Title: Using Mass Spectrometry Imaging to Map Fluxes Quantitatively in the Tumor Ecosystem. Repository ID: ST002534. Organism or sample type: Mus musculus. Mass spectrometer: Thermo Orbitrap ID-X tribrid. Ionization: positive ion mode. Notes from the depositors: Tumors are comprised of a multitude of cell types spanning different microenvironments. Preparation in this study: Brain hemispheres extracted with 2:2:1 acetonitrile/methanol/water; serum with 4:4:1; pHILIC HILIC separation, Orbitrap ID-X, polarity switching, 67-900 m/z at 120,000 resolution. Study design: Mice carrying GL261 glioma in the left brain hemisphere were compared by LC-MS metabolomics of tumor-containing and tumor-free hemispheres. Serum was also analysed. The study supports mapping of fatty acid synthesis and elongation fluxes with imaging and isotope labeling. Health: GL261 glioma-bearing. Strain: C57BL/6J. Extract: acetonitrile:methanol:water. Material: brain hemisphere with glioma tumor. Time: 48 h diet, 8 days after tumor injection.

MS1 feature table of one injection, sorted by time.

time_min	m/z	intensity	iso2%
13.69	652.645	1.6e3	-
13.72	178.871	2.5e4	-
13.72	254.881	1.5e4	-
13.72	130.159	1.1e4	-
13.72	406.743	9.4e3	-
13.72	131.118	8.5e3	-
13.72	178.975	7.4e3	-
13.72	422.717	5.6e3	-
13.72	83.060	5.3e3	-
13.72	111.055	4.7e3	-
13.72	666.620	2.8e3	-
13.72	580.671	2.7e3	-
13.72	424.715	2.5e3	-
13.72	430.749	2.3e3	-
13.72	84.081	2.2e3	-
13.72	490.751	1.9e3	-
13.72	189.087	1.4e3	-
13.76	504.759	9.8e3	-
13.76	290.834	7.0e3	-
13.76	450.733	6.2e3	-
13.76	352.775	6.0e3	-
13.76	452.731	3.2e3	-
13.76	154.123	2.7e3	-
13.76	388.774	2.2e3	-
13.76	778.612	2.2e3	-
13.76	137.065	1.4e3	-
13.79	466.803	1.4e4	-
13.79	542.715	7.1e3	-
13.79	526.741	6.6e3	-
13.79	277.972	5.5e3	-
13.79	214.924	4.4e3	-
13.79	564.697	4.4e3	-
13.79	350.806	3.7e3	-
13.79	506.757	2.8e3	-
13.79	297.922	2.7e3	-
13.79	97.076	2.5e3	-
13.79	528.739	2.0e3	-
13.79	203.183	2.0e3	-
13.82	131.118	7.4e3	-
13.82	103.956	6.8e3	-
